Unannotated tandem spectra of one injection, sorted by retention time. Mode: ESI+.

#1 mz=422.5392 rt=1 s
98.975  99 | 100.991  75 | 112.989  169 | 131.002  997 | 134.995  69 | 149.012  1000 | 150.015  115 | 167.023  583 | 287.945  104 | 331.950  128 | 351.962  83 | 353.956  74 | 373.960  83 | 393.966  108

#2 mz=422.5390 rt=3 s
58.964  121 | 98.976  92 | 112.990  153 | 116.985  136 | 119.002  106 | 131.001  1000 | 134.997  99 | 149.010  934 | 153.003  103 | 167.022  684 | 331.952  109 | 351.953  89 | 393.968  150 | 413.977  103

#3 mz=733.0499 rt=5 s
131.001  273 | 149.012  455 | 167.022  217 | 223.052  42 | 376.424  44 | 377.019  337 | 386.021  105 | 602.029  106 | 622.028  1000 | 623.028  110 | 624.039  58 | 644.012  508 | 645.016  58 | 677.983  48

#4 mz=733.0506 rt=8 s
112.993  56 | 115.036  68 | 131.003  257 | 149.012  337 | 167.022  167 | 224.058  43 | 376.459  62 | 377.016  392 | 386.019  103 | 602.019  73 | 622.028  1000 | 623.039  213 | 640.997  44 | 644.012  434

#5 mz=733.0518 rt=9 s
131.001  264 | 149.011  298 | 167.021  191 | 185.037  41 | 377.022  211 | 386.021  63 | 602.020  136 | 622.029  1000 | 623.028  115 | 644.013  507

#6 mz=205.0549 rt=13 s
84.961  163 | 101.008  147 | 119.018  434 | 126.026  328 | 131.018  226 | 132.026  213 | 138.028  276 | 138.964  222 | 143.018  110 | 145.034  137 | 156.975  674 | 162.036  176 | 174.984  1000 | 176.983  150

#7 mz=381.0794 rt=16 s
156.035  106 | 164.935  75 | 166.948  68 | 171.041  74 | 193.054  127 | 194.069  105 | 195.072  50 | 196.943  42 | 202.059  1000 | 205.058  43 | 293.070  53 | 381.079  237

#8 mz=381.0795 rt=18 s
129.032  41 | 156.036  91 | 171.041  80 | 193.055  86 | 194.070  127 | 202.060  1000 | 381.079  50

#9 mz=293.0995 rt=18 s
98.976  81 | 111.020  72 | 119.018  64 | 120.025  180 | 129.031  308 | 138.035  208 | 147.031  65 | 150.036  130 | 156.036  225 | 165.041  105 | 171.041  137 | 193.054  128 | 202.060  1000 | 239.044  142

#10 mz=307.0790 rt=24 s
111.008  80 | 126.037  508 | 127.043  132 | 144.047  1000 | 145.049  94 | 147.034  90 | 163.040  85 | 165.043  92 | 177.056  114 | 186.058  93 | 202.059  54 | 205.049  71 | 229.049  129 | 247.058  67

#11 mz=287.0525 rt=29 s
86.060  47 | 95.049  56 | 98.976  41 | 112.050  96 | 116.989  43 | 123.044  185 | 127.039  1000 | 128.040  40 | 138.036  45 | 144.047  405 | 146.061  48 | 154.063  50 | 155.032  40 | 177.055  42

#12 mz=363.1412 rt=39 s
86.033  112 | 115.039  64 | 143.034  51 | 149.011  58 | 150.055  101 | 175.025  53 | 189.008  121 | 207.018  103 | 232.108  119 | 249.032  56 | 260.103  247 | 278.113  489 | 304.092  1000 | 305.096  150

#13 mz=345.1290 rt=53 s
132.044  238 | 150.056  75 | 151.060  94 | 185.115  1000 | 194.065  59 | 242.094  63 | 257.105  70 | 259.120  198 | 284.115  194 | 285.115  67 | 302.124  255 | 303.125  50 | 327.121  126 | 345.131  505

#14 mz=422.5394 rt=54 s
109.102  186 | 129.053  410 | 131.001  1000 | 149.011  986 | 164.983  382 | 167.024  521 | 213.009  167 | 213.044  159 | 219.091  173 | 235.066  222 | 237.103  257 | 262.062  443 | 311.015  180 | 393.975  194

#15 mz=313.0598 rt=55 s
131.001  587 | 134.996  65 | 149.011  1000 | 149.059  110 | 150.019  61 | 151.010  65 | 163.041  63 | 167.023  773 | 175.026  112 | 193.017  77 | 193.038  76 | 211.027  140 | 221.035  166 | 239.044  122

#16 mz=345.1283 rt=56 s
132.044  313 | 134.060  107 | 150.056  83 | 151.061  102 | 185.115  934 | 194.065  105 | 242.090  112 | 259.118  228 | 284.114  335 | 302.126  417 | 303.129  99 | 327.120  313 | 328.125  89 | 345.129  1000

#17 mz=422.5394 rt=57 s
129.054  505 | 131.001  1000 | 149.012  863 | 163.039  264 | 164.983  472 | 167.022  522 | 283.026  275 | 291.097  145 | 331.950  159

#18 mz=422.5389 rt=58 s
112.992  95 | 129.052  306 | 131.001  694 | 149.012  1000 | 164.986  204 | 167.022  631 | 231.016  117 | 275.008  144 | 283.023  192

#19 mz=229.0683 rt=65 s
114.091  1000 | 115.093  69 | 125.018  112 | 131.001  45 | 131.972  93 | 135.023  140 | 137.018  89 | 142.981  63 | 147.008  43 | 149.014  120 | 154.979  46 | 155.031  108

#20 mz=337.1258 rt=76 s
71.050  60 | 113.027  53 | 131.001  90 | 131.032  56 | 140.067  55 | 141.018  418 | 145.086  1000 | 146.089  54 | 147.045  68 | 149.014  144 | 163.087  71 | 167.022  112 | 177.006  57 | 337.128  502

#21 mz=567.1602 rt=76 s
209.032  263 | 231.054  413 | 233.033  991 | 251.043  1000 | 275.043  385 | 285.098  242 | 293.054  633 | 305.031  372 | 305.090  357 | 329.089  482 | 347.101  790 | 349.080  787 | 373.081  240 | 391.092  920

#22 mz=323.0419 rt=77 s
116.963  89 | 145.086  87 | 146.974  106 | 148.989  317 | 150.967  105 | 159.009  85 | 163.039  155 | 164.984  1000 | 176.984  90 | 177.020  138 | 187.005  109 | 205.016  224 | 206.995  149 | 261.043  224

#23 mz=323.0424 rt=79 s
85.029  66 | 116.962  113 | 134.974  112 | 146.975  65 | 148.989  314 | 150.969  85 | 163.000  100 | 163.038  156 | 164.984  1000 | 177.020  164 | 187.004  99 | 205.016  186 | 206.994  100 | 261.041  191

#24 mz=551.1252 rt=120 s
135.042  54 | 145.027  54 | 163.039  1000 | 164.041  107 | 273.031  51 | 393.048  43 | 411.061  102 | 429.072  128

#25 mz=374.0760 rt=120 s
135.043  70 | 145.027  123 | 163.040  1000 | 164.043  141 | 273.028  48

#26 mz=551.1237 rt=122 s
145.028  53 | 163.039  1000 | 164.042  98 | 249.030  47 | 273.027  52 | 405.072  49 | 411.059  116 | 429.069  120

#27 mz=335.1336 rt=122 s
113.023  44 | 117.032  60 | 131.001  116 | 135.044  145 | 145.029  135 | 149.012  246 | 163.039  1000 | 164.042  84 | 167.023  122 | 237.026  52 | 245.034  47 | 263.046  41 | 305.052  82 | 323.064  105

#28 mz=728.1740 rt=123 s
163.039  624 | 164.042  61 | 355.103  63 | 374.075  68 | 375.127  205 | 377.084  1000 | 378.088  118 | 585.115  46

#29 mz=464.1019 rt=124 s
135.043  80 | 145.031  67 | 163.039  1000 | 164.044  88 | 273.029  103 | 411.058  46 | 429.071  140

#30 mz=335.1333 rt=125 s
85.029  46 | 117.034  81 | 131.001  174 | 135.044  149 | 145.028  102 | 149.012  287 | 163.039  1000 | 164.041  91 | 167.023  157 | 237.026  45 | 245.033  59 | 263.043  59 | 305.054  71 | 323.064  99

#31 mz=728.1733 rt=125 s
163.039  734 | 164.041  80 | 355.102  84 | 374.075  57 | 375.126  178 | 377.084  1000 | 378.088  129 | 585.109  46

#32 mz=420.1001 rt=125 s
117.033  46 | 131.001  69 | 135.044  77 | 145.028  90 | 149.012  45 | 163.038  1000 | 164.042  107 | 231.016  48 | 255.016  45 | 273.029  141 | 323.058  45 | 411.064  57

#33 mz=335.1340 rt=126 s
113.024  102 | 117.034  100 | 131.000  187 | 135.045  165 | 145.027  120 | 149.012  262 | 155.069  52 | 159.100  88 | 163.038  1000 | 164.045  119 | 167.023  168 | 249.029  49 | 305.057  76 | 323.063  65

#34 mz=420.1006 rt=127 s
117.033  41 | 131.000  66 | 135.043  156 | 145.028  104 | 149.012  52 | 163.039  1000 | 164.042  120 | 213.006  47 | 249.025  57 | 273.029  120 | 411.059  64

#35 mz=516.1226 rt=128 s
86.096  54 | 127.039  50 | 135.044  78 | 145.029  90 | 160.135  81 | 163.039  1000 | 164.044  126 | 231.016  42 | 237.029  44 | 255.018  57 | 273.028  105 | 341.053  53 | 411.061  155 | 429.073  152

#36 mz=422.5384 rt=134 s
131.001  221 | 135.044  187 | 145.029  88 | 149.011  264 | 150.057  89 | 159.077  132 | 161.076  56 | 163.039  1000 | 164.043  85 | 167.022  145 | 207.079  117 | 231.021  94 | 255.021  72 | 273.030  77

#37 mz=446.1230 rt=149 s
130.048  98 | 143.026  266 | 145.061  136 | 147.043  208 | 155.082  165 | 156.065  93 | 165.055  307 | 171.022  99 | 189.032  1000 | 199.072  135 | 214.053  314 | 243.043  84 | 280.065  118 | 317.095  228

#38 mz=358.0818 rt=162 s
119.048  198 | 143.001  50 | 145.028  131 | 147.043  1000 | 148.047  102 | 161.013  80 | 177.054  389 | 178.060  54 | 197.041  43 | 215.052  44 | 239.022  59 | 249.032  46 | 257.035  106 | 267.036  44

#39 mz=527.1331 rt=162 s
119.049  72 | 147.044  1000 | 148.046  133 | 257.032  46 | 361.090  108 | 395.063  43 | 413.077  156

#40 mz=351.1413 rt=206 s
107.049  575 | 175.034  202 | 189.005  72 | 219.016  68 | 225.009  100 | 238.050  156 | 243.018  197 | 247.053  65 | 261.029  128 | 275.092  77 | 313.037  232 | 331.048  1000 | 332.053  116 | 349.059  681

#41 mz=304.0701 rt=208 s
107.050  1000 | 137.024  152 | 145.050  161 | 153.018  317 | 159.093  285 | 184.074  464 | 202.086  338 | 206.999  211 | 225.007  549 | 229.050  277 | 237.026  153 | 243.017  583 | 261.027  363 | 285.041  245

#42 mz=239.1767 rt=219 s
111.056  185 | 120.062  375 | 129.067  274 | 143.038  190 | 157.053  307 | 161.049  234 | 175.064  653 | 185.085  217 | 189.080  295 | 193.074  927 | 203.095  701 | 207.090  409 | 219.089  270 | 221.106  1000

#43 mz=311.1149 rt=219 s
107.049  457 | 120.062  454 | 126.062  246 | 129.067  337 | 166.113  232 | 175.117  829 | 184.122  824 | 193.075  302 | 203.095  439 | 221.105  1000 | 225.007  268 | 239.116  501 | 239.177  340 | 243.017  391

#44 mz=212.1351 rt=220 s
84.016  219 | 93.021  786 | 98.975  70 | 112.991  84 | 131.001  807 | 139.072  111 | 147.031  87 | 148.074  274 | 149.012  1000 | 167.021  650 | 175.064  76 | 185.085  66 | 203.092  70 | 207.092  70

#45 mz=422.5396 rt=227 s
131.001  1000 | 149.011  710 | 167.022  559 | 202.105  101 | 318.993  101 | 331.955  131 | 415.976  150

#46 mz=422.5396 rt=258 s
98.977  186 | 119.000  157 | 131.001  1000 | 149.012  791 | 150.018  90 | 167.022  589 | 331.959  78 | 332.136  93 | 373.963  79 | 377.017  99 | 413.981  78

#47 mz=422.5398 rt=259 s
98.977  123 | 100.993  89 | 112.991  93 | 131.001  733 | 134.998  81 | 149.012  1000 | 151.018  71 | 167.023  661 | 331.956  69 | 351.958  76 | 393.970  128 | 415.973  70

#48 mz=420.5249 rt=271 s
116.985  81 | 131.001  949 | 149.012  1000 | 167.024  475 | 223.041  78 | 393.976  75 | 415.970  84

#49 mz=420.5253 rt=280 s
112.992  98 | 131.002  1000 | 149.011  865 | 151.010  71 | 167.021  336 | 169.020  74 | 391.983  73 | 393.967  94

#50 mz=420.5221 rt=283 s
98.974  84 | 100.990  88 | 112.992  113 | 116.988  109 | 131.000  740 | 149.012  1000 | 150.015  64 | 167.022  506 | 185.033  72 | 204.977  79 | 223.047  133 | 289.934  79 | 351.966  79 | 393.971  113

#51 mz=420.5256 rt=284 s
98.973  83 | 112.991  152 | 116.986  125 | 119.000  85 | 131.001  943 | 149.012  1000 | 167.023  506 | 204.974  78 | 393.975  77

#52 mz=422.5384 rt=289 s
98.976  264 | 100.988  123 | 112.989  154 | 131.002  973 | 132.002  106 | 134.999  115 | 149.011  1000 | 150.016  117 | 167.022  715 | 269.939  154 | 331.957  167 | 351.953  88 | 373.968  88 | 393.971  138

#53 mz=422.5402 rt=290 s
98.976  58 | 112.991  69 | 131.002  814 | 144.080  57 | 149.013  1000 | 150.013  57 | 151.011  76 | 167.022  505 | 204.971  74 | 289.940  61 | 351.963  65 | 394.971  76

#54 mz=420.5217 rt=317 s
98.974  71 | 112.991  149 | 116.984  79 | 119.000  94 | 131.001  841 | 149.011  1000 | 167.022  503 | 351.954  103 | 393.968  130 | 415.976  119

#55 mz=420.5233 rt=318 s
58.087  111 | 98.974  103 | 100.992  106 | 112.992  105 | 123.117  105 | 131.002  1000 | 149.012  977 | 167.022  520 | 202.109  107 | 331.955  89 | 373.965  93 | 393.966  194 | 415.979  219

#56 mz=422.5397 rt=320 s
98.975  100 | 100.989  90 | 112.990  183 | 131.001  1000 | 149.011  954 | 167.022  817 | 247.935  78 | 277.149  138 | 309.948  131 | 373.964  109 | 393.971  122 | 415.975  119

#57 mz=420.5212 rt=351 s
98.976  190 | 100.990  113 | 112.992  136 | 119.002  79 | 131.001  908 | 149.012  1000 | 167.024  611 | 185.031  80 | 247.924  74 | 331.959  88 | 351.959  98 | 373.965  65 | 393.964  90

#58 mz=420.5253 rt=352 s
98.975  125 | 131.001  1000 | 149.011  877 | 167.023  612 | 189.004  123 | 221.032  119 | 371.961  103 | 393.971  224

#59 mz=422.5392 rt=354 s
98.977  138 | 100.993  73 | 112.991  117 | 116.986  77 | 119.003  77 | 131.002  730 | 149.011  1000 | 153.001  72 | 167.023  559 | 373.968  71 | 393.969  139 | 415.964  71

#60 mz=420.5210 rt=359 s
98.975  132 | 112.992  129 | 131.000  768 | 149.012  1000 | 167.021  463 | 223.047  94 | 373.965  95 | 393.972  123 | 413.982  97

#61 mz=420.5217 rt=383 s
98.975  152 | 112.992  139 | 131.002  1000 | 134.998  143 | 149.012  844 | 167.023  659

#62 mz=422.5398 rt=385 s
98.973  76 | 100.992  99 | 131.001  856 | 149.011  1000 | 167.022  464 | 223.053  78 | 239.047  83 | 393.967  105

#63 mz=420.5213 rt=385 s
98.975  108 | 112.989  95 | 116.986  137 | 119.000  102 | 131.001  1000 | 149.011  902 | 167.023  433 | 241.006  86 | 393.979  124

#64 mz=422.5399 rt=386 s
86.977  63 | 98.976  134 | 101.050  74 | 112.991  162 | 131.000  687 | 134.997  73 | 149.012  1000 | 153.006  71 | 167.022  664 | 189.002  63 | 297.991  64 | 415.976  71

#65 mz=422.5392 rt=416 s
98.976  146 | 100.992  90 | 131.001  856 | 149.013  1000 | 153.006  82 | 167.021  458 | 239.045  76 | 393.967  120

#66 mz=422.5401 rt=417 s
98.976  176 | 112.992  141 | 131.002  823 | 149.012  1000 | 167.021  469 | 219.010  90 | 223.049  97 | 291.938  80 | 331.947  83 | 351.960  113 | 393.975  127

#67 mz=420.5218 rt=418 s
98.977  105 | 112.989  132 | 131.002  1000 | 149.010  739 | 167.023  571 | 185.039  114 | 393.968  207 | 413.980  114

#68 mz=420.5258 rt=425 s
98.976  105 | 131.000  1000 | 149.012  860 | 167.021  672 | 177.007  146 | 351.964  110

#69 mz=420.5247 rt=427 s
112.990  189 | 131.001  741 | 134.996  178 | 149.012  1000 | 167.023  757

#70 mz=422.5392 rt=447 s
112.990  102 | 131.001  468 | 149.012  1000 | 167.021  461 | 223.046  144 | 393.976  93 | 413.977  114

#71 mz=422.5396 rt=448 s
131.001  821 | 149.011  1000 | 167.023  563 | 223.046  203 | 297.989  170 | 393.973  162 | 413.976  160

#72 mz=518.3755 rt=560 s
203.050  62 | 249.066  78 | 305.130  194 | 361.150  97 | 361.194  1000 | 362.196  242 | 417.255  555 | 418.258  124 | 473.318  267 | 474.318  92

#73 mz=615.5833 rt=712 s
132.987  131 | 135.002  102 | 184.982  45 | 615.580  1000

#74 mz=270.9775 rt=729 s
132.989  104 | 135.003  1000 | 148.088  97 | 149.077  55 | 158.192  83 | 159.093  56 | 172.088  57 | 189.113  55 | 213.111  80 | 215.138  57 | 230.139  248 | 231.127  65

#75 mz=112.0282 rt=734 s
56.968  345 | 57.936  923 | 59.933  1000 | 72.939  623 | 82.982  435 | 88.005  364 | 90.948  505 | 93.021  840 | 97.010  930 | 99.949  677 | 101.949  799 | 102.955  479 | 104.952  345 | 106.014  671

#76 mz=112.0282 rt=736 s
56.967  331 | 57.938  423 | 59.931  395 | 72.938  1000 | 82.980  305 | 84.015  438 | 87.005  587 | 90.947  733 | 93.020  887 | 97.008  323 | 98.008  328 | 99.949  413 | 101.947  338 | 102.956  349

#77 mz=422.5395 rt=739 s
98.975  83 | 112.991  125 | 119.002  53 | 131.001  771 | 149.011  1000 | 167.023  394 | 247.915  73 | 274.930  75 | 285.945  49 | 289.940  92 | 351.962  78 | 373.963  49 | 393.969  68 | 415.969  50

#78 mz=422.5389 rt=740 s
98.975  197 | 112.991  133 | 116.986  76 | 120.977  65 | 131.002  747 | 149.013  1000 | 164.984  69 | 167.022  557 | 228.885  61 | 287.946  67 | 291.936  79 | 331.946  67 | 393.976  178 | 415.970  69

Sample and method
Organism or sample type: Malus domestica
Acquired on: maXis
Material: apple cider
Extract: methanol-water (4:1)
Method: maXis Impact, C18, positive
Strain: Ribston Pippin
Keywords: apple cider
